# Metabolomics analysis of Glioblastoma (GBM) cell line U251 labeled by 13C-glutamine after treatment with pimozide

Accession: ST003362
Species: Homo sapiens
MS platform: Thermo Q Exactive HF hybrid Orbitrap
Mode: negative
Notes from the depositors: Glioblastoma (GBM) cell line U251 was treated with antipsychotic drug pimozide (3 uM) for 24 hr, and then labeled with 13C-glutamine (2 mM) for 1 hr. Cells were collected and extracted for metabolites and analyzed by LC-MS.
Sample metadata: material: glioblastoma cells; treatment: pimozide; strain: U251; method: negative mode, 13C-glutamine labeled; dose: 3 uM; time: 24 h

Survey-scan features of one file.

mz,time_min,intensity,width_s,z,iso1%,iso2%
101.941,22.20,1.7e5,3,-,-,-
206.841,22.21,3.0e5,7,-,-,-
219.862,22.23,3.4e5,9,-,-,-
213.873,22.23,2.4e5,9,-,-,-
123.878,22.23,1.8e5,7,-,-,-
181.837,22.23,1.6e6,7,-,-,-
187.873,22.23,3.7e5,5,-,-,-
222.830,22.23,3.6e5,4,-,-,-
177.845,22.23,3.3e5,7,-,-,-
129.867,22.23,2.5e5,7,-,-,-
100.961,22.23,2.4e5,5,-,-,-
224.827,22.24,3.6e5,4,-,-,-
183.834,22.24,4.4e5,7,-,-,-
232.859,22.25,1.8e5,4,-,-,-
189.869,22.25,8.5e5,6,-,-,-
265.850,22.25,5.4e5,5,1,9,76
191.866,22.26,4.7e5,6,-,-,-
219.845,22.26,4.4e5,5,-,-,-
221.842,22.26,3.3e5,6,-,-,-
141.868,22.27,3.2e5,6,-,-,-
143.865,22.28,2.0e5,5,-,-,-
189.858,22.28,1.1e6,5,1,3,17
214.880,22.29,3.1e5,5,-,-,-
138.860,22.29,2.6e5,18,-,-,-
135.971,22.30,3.1e5,12,-,-,-
68.996,22.30,2.3e5,8,-,-,-
258.915,22.32,2.2e5,25,-,-,-
197.890,22.33,3.7e5,12,-,-,-
102.949,22.42,1.1e6,36,-,-,-
170.871,22.42,6.6e5,68,-,-,-
172.868,22.42,4.3e5,68,-,-,-
345.407,22.43,1.7e5,28,-,-,-
128.975,22.43,1.6e6,32,-,-,-
187.929,22.43,9.5e5,30,-,-,-
143.939,22.43,4.2e5,29,-,-,-
136.910,22.43,3.0e5,40,-,-,-
350.874,22.43,2.2e5,20,-,-,-
116.964,22.43,1.7e5,31,-,-,-
336.858,22.43,7.8e5,23,-,-,-
180.900,22.43,6.0e5,39,-,-,-
204.956,22.43,2.6e5,48,-,-,-
160.954,22.47,4.6e5,32,-,-,-
326.829,22.47,2.6e5,20,-,-,-
188.933,22.48,5.8e5,35,-,-,-
144.943,22.50,2.9e5,39,-,-,-
128.878,22.51,4.0e5,64,-,-,-
307.855,22.51,3.3e5,31,-,-,-
204.944,22.52,1.3e6,32,-,-,-
152.978,22.52,8.3e5,36,-,-,-
126.881,22.52,6.3e5,65,-,-,-
249.941,22.52,4.4e5,49,-,-,-
209.926,22.52,4.2e5,39,-,-,-
199.898,22.52,3.9e5,50,1,3,-
308.863,22.52,2.9e5,21,-,-,-
337.410,22.52,2.1e5,26,-,-,-
182.903,22.53,2.2e5,16,-,-,-
184.900,22.53,1.8e5,26,-,-,-
191.931,22.54,3.7e5,35,-,-,-
207.931,22.66,1.4e6,59,-,-,-
197.902,22.66,2.2e5,63,-,-,-
102.976,22.67,1.1e6,46,-,-,-
178.958,22.69,1.9e5,64,-,-,-
172.937,22.79,2.9e5,64,-,-,-
